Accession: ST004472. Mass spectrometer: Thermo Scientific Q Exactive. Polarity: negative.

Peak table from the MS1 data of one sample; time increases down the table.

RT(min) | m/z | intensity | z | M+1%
11.96 | 221.157 | 4.9e5 | - | -
11.96 | 134.047 | 4.0e5 | - | -
11.98 | 74.999 | 5.0e5 | - | -
11.98 | 73.029 | 4.4e5 | - | -
11.98 | 87.027 | 2.6e5 | - | -
11.98 | 138.019 | 3.4e5 | - | -
11.98 | 102.056 | 2.0e5 | - | -
11.98 | 116.032 | 1.7e5 | - | -
11.99 | 148.051 | 4.3e5 | - | -
12.00 | 131.044 | 4.7e5 | - | -
12.00 | 74.999 | 5.4e5 | - | -
12.00 | 248.200 | 1.3e5 | - | -
12.01 | 105.989 | 4.9e5 | - | -
12.01 | 73.020 | 4.3e5 | - | -
12.01 | 76.039 | 2.1e5 | - | -
12.02 | 185.159 | 4.3e5 | - | -
12.02 | 73.029 | 4.5e5 | - | -
12.03 | 146.966 | 3.6e5 | - | -
12.03 | 92.062 | 3.2e5 | - | -
12.03 | 366.150 | 2.8e5 | 1 | 6
12.03 | 247.945 | 1.8e5 | - | -
12.03 | 104.034 | 4.0e5 | - | -
12.03 | 72.993 | 2.9e5 | - | -
12.04 | 167.134 | 1.1e5 | - | -
12.04 | 133.014 | 1.2e5 | - | -
12.04 | 116.112 | 1.2e5 | - | -
12.05 | 94.980 | 6.3e5 | - | -
12.05 | 134.047 | 4.2e5 | 1 | 7
12.05 | 131.044 | 5.5e5 | - | -
12.05 | 71.013 | 2.0e5 | - | -
12.05 | 116.035 | 1.1e5 | - | -
12.06 | 73.020 | 4.7e5 | - | -
12.06 | 128.071 | 2.8e5 | - | -
12.06 | 156.027 | 1.7e5 | - | -
12.07 | 143.107 | 4.0e5 | - | -
12.07 | 146.966 | 3.6e5 | - | -
12.07 | 153.059 | 1.7e5 | - | -
12.07 | 327.088 | 1.6e5 | - | -
12.07 | 259.076 | 1.4e5 | - | -
12.07 | 244.970 | 1.3e5 | - | -
12.07 | 74.999 | 6.2e5 | - | -
12.07 | 248.194 | 1.5e5 | - | -
12.08 | 134.047 | 4.4e5 | - | -
12.08 | 131.044 | 6.0e5 | - | -
12.08 | 165.019 | 3.3e5 | 1 | 13
12.08 | 123.004 | 1.5e5 | - | -
12.09 | 220.946 | 5.7e5 | - | -
12.09 | 73.020 | 5.2e5 | - | -
12.09 | 222.942 | 2.2e5 | - | -
12.09 | 115.040 | 4.8e5 | - | -
12.09 | 92.063 | 4.1e5 | - | -
12.10 | 118.082 | 1.7e5 | - | -
12.11 | 248.196 | 1.9e5 | - | -
12.11 | 120.057 | 1.8e5 | - | -
12.11 | 130.041 | 1.1e5 | - | -
12.12 | 350.109 | 6.7e5 | - | -
12.12 | 73.029 | 4.4e5 | - | -
12.12 | 225.054 | 3.0e5 | - | -
12.12 | 160.842 | 2.4e5 | - | -
12.12 | 200.020 | 2.2e5 | - | -
12.12 | 162.839 | 1.8e5 | - | -
12.12 | 169.070 | 1.6e5 | - | -
12.12 | 241.012 | 6.0e5 | 1 | 9
12.12 | 393.141 | 1.3e5 | - | -
12.13 | 131.044 | 6.2e5 | - | -
12.13 | 117.999 | 1.7e5 | - | -
12.13 | 105.003 | 1.4e5 | - | -
12.13 | 314.119 | 1.4e5 | - | -
12.13 | 74.999 | 6.8e5 | - | -
12.14 | 187.097 | 2.5e5 | 1 | 8
12.14 | 77.015 | 1.4e5 | - | -
12.14 | 219.046 | 2.7e5 | - | -
12.15 | 245.222 | 3.4e5 | - | -
12.15 | 72.993 | 2.7e5 | - | -
12.15 | 123.093 | 1.6e5 | - | -
12.15 | 94.980 | 6.8e5 | - | -
12.15 | 105.989 | 5.3e5 | - | -
12.15 | 245.216 | 1.8e5 | - | -
12.15 | 166.995 | 1.4e5 | - | -
12.16 | 74.044 | 2.3e5 | - | -
12.16 | 218.042 | 1.5e5 | - | -
12.16 | 316.171 | 1.4e5 | - | -
12.16 | 369.153 | 1.2e5 | - | -
12.16 | 351.112 | 1.1e5 | - | -
12.16 | 74.999 | 6.8e5 | - | -
12.16 | 250.076 | 3.8e5 | - | -
12.16 | 118.083 | 1.8e5 | - | -
12.16 | 248.199 | 1.7e5 | - | -
12.17 | 73.020 | 6.0e5 | - | -
12.17 | 104.062 | 1.6e5 | - | -
12.17 | 125.052 | 1.3e5 | - | -
12.17 | 232.077 | 1.3e5 | - | -
12.17 | 167.135 | 1.4e5 | - | -
12.18 | 115.040 | 4.5e5 | - | -
12.18 | 135.045 | 2.3e5 | - | -
12.18 | 223.155 | 2.1e5 | - | -
12.18 | 167.133 | 1.4e5 | - | -
12.18 | 131.044 | 6.8e5 | - | -
12.18 | 87.027 | 4.2e5 | - | -
12.18 | 222.945 | 2.0e5 | - | -
12.18 | 378.140 | 1.6e5 | - | -
12.18 | 110.045 | 1.3e5 | - | -
12.19 | 122.045 | 7.4e5 | - | -
12.19 | 113.024 | 2.4e5 | - | -
12.19 | 242.052 | 2.0e5 | - | -
12.19 | 101.024 | 3.4e5 | 1 | 13
12.19 | 244.977 | 3.3e5 | - | -
12.19 | 123.005 | 1.7e5 | - | -
12.19 | 211.073 | 1.2e5 | - | -
12.20 | 244.973 | 3.9e5 | - | -
12.20 | 182.066 | 2.7e5 | - | -
12.20 | 94.039 | 2.2e5 | - | -
12.20 | 71.013 | 2.1e5 | - | -
12.20 | 205.051 | 1.1e5 | - | -
12.20 | 247.101 | 6.8e5 | - | -
12.20 | 148.051 | 6.5e5 | - | -
12.20 | 76.039 | 3.1e5 | - | -
12.20 | 143.023 | 2.9e5 | - | -
12.20 | 120.057 | 1.9e5 | - | -
12.20 | 143.035 | 1.1e5 | - | -
12.22 | 223.056 | 7.5e5 | - | -
12.22 | 74.999 | 7.4e5 | - | -
12.22 | 105.989 | 5.5e5 | - | -
12.22 | 565.228 | 2.1e5 | - | -
12.22 | 77.015 | 1.6e5 | - | -
12.22 | 88.039 | 1.1e5 | - | -
12.22 | 104.034 | 5.5e5 | - | -
12.22 | 327.100 | 4.9e5 | - | -
12.22 | 135.048 | 2.5e5 | - | -
12.22 | 153.059 | 1.9e5 | - | -
12.22 | 247.947 | 1.9e5 | - | -
12.22 | 171.066 | 1.5e5 | - | -
12.22 | 121.032 | 1.3e5 | - | -
12.23 | 221.158 | 6.4e5 | - | -
12.23 | 119.035 | 2.8e5 | - | -
12.23 | 102.046 | 1.9e5 | - | -
12.23 | 92.006 | 4.5e5 | - | -
12.23 | 135.030 | 3.5e5 | - | -
12.23 | 221.161 | 3.4e5 | - | -
12.23 | 74.003 | 2.6e5 | - | -
12.23 | 103.022 | 2.3e5 | - | -
12.23 | 117.033 | 1.7e5 | - | -
12.24 | 253.086 | 1.3e5 | - | -
12.24 | 128.035 | 6.0e5 | - | -
12.24 | 118.081 | 1.8e5 | - | -
12.24 | 180.060 | 1.1e5 | - | -
12.25 | 104.034 | 6.2e5 | - | -
12.25 | 73.020 | 6.0e5 | - | -
12.25 | 134.047 | 4.4e5 | - | -
12.25 | 239.077 | 3.8e5 | - | -
12.25 | 307.040 | 2.4e5 | - | -
12.25 | 389.291 | 2.2e5 | - | -
12.25 | 373.164 | 2.0e5 | - | -
12.25 | 431.180 | 2.0e5 | - | -
12.25 | 191.019 | 1.9e5 | - | -
12.25 | 161.045 | 1.7e5 | - | -
12.25 | 327.046 | 1.7e5 | - | -
12.25 | 365.139 | 1.4e5 | - | -
12.25 | 287.090 | 1.3e5 | - | -
12.25 | 186.076 | 1.2e5 | - | -
12.25 | 215.033 | 5.9e5 | - | -
12.25 | 87.027 | 4.0e5 | - | -
12.25 | 76.039 | 3.2e5 | - | -
12.25 | 183.060 | 2.5e5 | - | -
12.25 | 166.996 | 1.5e5 | - | -
12.25 | 120.045 | 1.1e5 | - | -
12.26 | 220.948 | 6.8e5 | - | -
12.26 | 217.030 | 2.0e5 | - | -
12.26 | 309.132 | 1.5e5 | - | -
12.26 | 307.093 | 1.4e5 | - | -
12.26 | 74.999 | 7.2e5 | - | -
12.26 | 165.040 | 2.8e5 | - | -
12.26 | 212.068 | 2.1e5 | - | -
12.27 | 134.047 | 4.5e5 | - | -
12.27 | 243.090 | 1.5e5 | - | -
12.27 | 110.045 | 1.2e5 | - | -
12.28 | 105.989 | 5.7e5 | - | -
12.28 | 123.091 | 1.7e5 | - | -
12.28 | 183.069 | 7.7e5 | - | -
12.28 | 231.081 | 6.1e5 | - | -
12.28 | 73.020 | 5.5e5 | - | -
12.28 | 304.061 | 1.6e5 | - | -
12.28 | 152.046 | 1.3e5 | - | -
12.29 | 184.999 | 1.4e5 | - | -
12.30 | 118.000 | 1.8e5 | - | -
12.30 | 105.004 | 1.5e5 | - | -
12.30 | 166.997 | 1.4e5 | - | -
12.30 | 92.006 | 4.0e5 | - | -
12.30 | 74.003 | 2.3e5 | - | -
12.31 | 243.081 | 1.4e5 | - | -
12.31 | 245.216 | 2.8e5 | - | -
12.32 | 220.951 | 3.6e5 | - | -
12.32 | 76.039 | 3.1e5 | - | -
12.32 | 267.079 | 2.6e5 | - | -
12.32 | 105.072 | 1.5e5 | - | -
12.33 | 74.999 | 6.9e5 | - | -
12.33 | 87.027 | 3.7e5 | - | -
12.34 | 105.989 | 5.9e5 | - | -
12.34 | 105.072 | 1.3e5 | - | -
12.35 | 73.020 | 5.2e5 | - | -
